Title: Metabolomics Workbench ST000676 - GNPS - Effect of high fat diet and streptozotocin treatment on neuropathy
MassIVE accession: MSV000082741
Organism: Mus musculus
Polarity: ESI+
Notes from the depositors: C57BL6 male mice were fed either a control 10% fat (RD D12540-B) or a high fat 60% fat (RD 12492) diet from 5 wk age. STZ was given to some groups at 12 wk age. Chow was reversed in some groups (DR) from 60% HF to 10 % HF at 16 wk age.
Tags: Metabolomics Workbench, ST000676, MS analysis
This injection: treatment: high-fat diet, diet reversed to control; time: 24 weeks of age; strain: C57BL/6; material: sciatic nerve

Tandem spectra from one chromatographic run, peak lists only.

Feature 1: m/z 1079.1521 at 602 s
184.072 37
264.267 42
265.270 37
508.582 601
509.584 36
630.622 32
631.623 77
632.626 94
633.633 51
634.635 48
650.640 34
651.647 68
652.653 57
1060.940 999
1079.153 451

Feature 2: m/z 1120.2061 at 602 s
508.584 999
657.626 41
674.662 80
1101.955 689
1102.931 48

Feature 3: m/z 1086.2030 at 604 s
508.581 999
640.638 62
668.660 149
1050.929 155
1068.941 610
1082.425 30

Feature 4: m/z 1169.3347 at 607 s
59.061 12
508.559 17
508.579 27
508.596 14
509.584 34
520.577 12
520.598 8
521.584 19
522.588 16
522.611 10
523.601 29
534.596 191
535.565 12
535.605 194
891.251 23
901.730 26
1133.890 11
1169.341 999

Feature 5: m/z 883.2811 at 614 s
207.998 15
578.788 10
578.819 196
579.823 229
580.823 93
580.847 27
581.813 7
581.840 43
609.853 14
610.877 118
611.873 89
611.911 12
612.877 21
612.899 28
613.894 69
613.917 21
880.428 21
883.278 999

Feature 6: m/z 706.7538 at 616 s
59.062 36
184.074 43
284.293 19
340.357 31
536.591 24
646.644 15
648.701 500
688.708 16
689.711 39
689.738 18
706.751 999

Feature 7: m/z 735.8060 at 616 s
88.112 51
184.072 117
648.701 999
677.747 31
718.744 62
735.800 581

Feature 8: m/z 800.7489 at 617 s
264.271 47
522.598 999
523.470 86
524.475 45
525.476 127
526.463 44
526.484 128
527.464 32
527.494 37
553.498 32
554.519 62
555.509 63
602.578 81
620.593 112
659.601 40
685.614 53
782.660 219
800.749 856

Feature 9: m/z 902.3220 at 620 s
596.848 26
597.865 490
598.869 47
612.894 24
613.890 252
717.675 16
902.326 999

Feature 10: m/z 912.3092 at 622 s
536.612 9
606.844 21
607.851 243
608.859 251
609.868 210
610.873 157
611.879 112
612.884 54
612.914 10
613.883 21
854.743 14
912.317 999

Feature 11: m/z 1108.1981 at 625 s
536.612 832
1108.198 999

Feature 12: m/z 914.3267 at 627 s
608.860 51
609.867 449
610.874 489
611.880 392
612.886 230
613.892 101
614.894 15
914.328 999

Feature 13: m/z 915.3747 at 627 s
609.868 128
610.874 958
611.880 999
612.886 702
613.892 301
614.895 46

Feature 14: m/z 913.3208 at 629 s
607.857 23
608.859 237
609.867 272
610.874 221
611.879 147
612.879 74
613.889 41
913.322 999

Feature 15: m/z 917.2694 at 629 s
611.879 109
612.886 999
613.892 627
614.895 65

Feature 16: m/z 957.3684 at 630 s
59.063 32
700.517 8
700.552 13
855.760 8
856.728 9
954.304 8
957.365 999

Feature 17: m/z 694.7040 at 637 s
281.286 31
282.311 23
319.336 21
323.330 53
337.349 32
338.377 30
379.396 83
579.535 638
634.654 65
676.693 115
694.707 999

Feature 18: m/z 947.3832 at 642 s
88.113 15
564.656 50
565.655 65
610.868 165
611.876 125
612.876 89
642.897 52
642.937 134
643.902 17
643.928 161
643.954 15
643.967 17
643.993 25
644.943 130
645.975 42
889.782 18
911.572 18
947.392 999

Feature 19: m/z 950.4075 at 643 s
564.635 31
613.891 203
644.948 47
645.947 506
646.954 56
950.408 999

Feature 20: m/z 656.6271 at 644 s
252.988 8
281.015 13
309.042 23
320.293 115
337.087 7
348.311 13
376.355 147
411.343 8
439.373 6
439.385 12
495.441 9
579.328 6
591.382 35
597.594 6
621.431 20
639.440 14
656.628 999

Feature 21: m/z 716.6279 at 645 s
161.132 51
325.281 72
339.290 874
367.332 47
369.353 999
376.362 54
378.279 469
564.628 56
564.660 116
565.643 74
575.502 67
575.541 42
601.508 68
609.262 64
656.633 89
698.553 50
699.598 165
716.628 263

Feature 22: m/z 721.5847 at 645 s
353.245 44
397.258 17
397.277 13
451.239 21
564.628 28
564.658 30
565.641 97
565.670 22
605.551 17
606.554 268
623.497 17
704.705 22
704.744 27
721.591 999

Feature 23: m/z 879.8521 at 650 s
552.507 32
577.519 486
578.523 933
579.533 365
580.538 733
605.551 440
606.554 999
608.569 46
862.793 30

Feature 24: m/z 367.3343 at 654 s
88.113 999
89.116 353
367.338 350

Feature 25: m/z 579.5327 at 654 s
301.141 796
579.534 999

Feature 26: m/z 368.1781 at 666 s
88.085 31
88.113 999
89.116 419
90.118 58
102.128 38
199.967 31
323.313 95

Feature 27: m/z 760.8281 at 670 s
184.072 748
340.357 112
760.820 999

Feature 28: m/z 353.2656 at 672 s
74.098 371
75.100 100
88.114 14
127.083 12
209.083 15
226.997 15
232.921 23
248.978 51
252.175 11
270.146 13
292.866 13
335.197 13
353.264 999

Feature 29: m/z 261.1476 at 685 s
98.976 999
99.979 360
140.002 142
141.010 204
158.994 187
159.038 257
159.930 101
160.036 278
160.987 122
173.952 185
200.920 159
201.015 159
201.045 113
201.063 681
226.144 156
242.974 337
243.172 100
244.116 406

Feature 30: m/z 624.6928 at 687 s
300.325 284
301.328 508
302.333 207
624.698 999

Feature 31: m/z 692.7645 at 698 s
301.141 209
302.144 146
413.267 464
414.270 644
577.519 612
636.702 42
692.764 999

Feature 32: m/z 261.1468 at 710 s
98.976 999
99.980 324
139.996 341
140.983 171
141.001 321
142.037 140
159.003 386
159.037 199
159.997 159
160.039 444
178.091 210
201.064 440
203.059 180
219.125 187
226.157 108
226.179 169
242.972 716
244.184 141

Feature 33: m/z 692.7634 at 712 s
244.263 26
272.297 18
282.316 49
286.309 17
300.327 16
301.141 101
302.143 58
328.357 10
413.268 187
414.271 282
577.518 255
604.676 13
692.764 999

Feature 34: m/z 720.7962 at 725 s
184.075 7
272.294 95
300.324 8
338.377 17
340.393 13
356.385 23
577.535 5
579.526 42
605.550 178
703.528 9
718.498 6
720.794 999

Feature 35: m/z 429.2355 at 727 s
59.063 15
88.113 31
102.129 11
227.997 13
244.953 10
248.982 24
324.865 10
324.968 24
347.024 9
368.873 11
368.927 9
369.125 10
369.204 12
371.164 84
383.329 195
393.950 11
411.329 9
429.241 999

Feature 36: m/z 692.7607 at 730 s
301.141 93
302.145 60
328.357 952
356.389 113
370.405 45
413.267 198
414.269 293
538.591 40
577.519 206
692.764 999

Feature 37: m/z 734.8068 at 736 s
184.073 125
244.263 30
272.297 14
282.314 25
286.312 11
300.323 12
310.348 11
312.362 11
328.355 19
604.682 6
646.718 9
734.811 999

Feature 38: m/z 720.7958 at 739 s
184.072 6
272.294 152
300.325 108
310.348 9
314.341 11
338.376 7
340.392 22
356.389 26
579.531 30
605.549 154
718.491 7
720.793 999

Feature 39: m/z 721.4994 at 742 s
59.063 17
272.295 41
273.297 21
300.326 57
301.328 24
314.342 12
315.347 7
340.391 18
341.398 11
356.390 23
357.391 21
397.272 18
451.217 21
580.537 18
605.560 8
606.554 110
623.493 10
721.496 999

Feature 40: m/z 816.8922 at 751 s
184.073 145
185.077 14
352.394 6
631.564 52
690.781 22
712.903 6
729.573 9
758.579 9
765.528 9
798.674 33
814.128 6
814.281 8
814.295 13
816.890 999
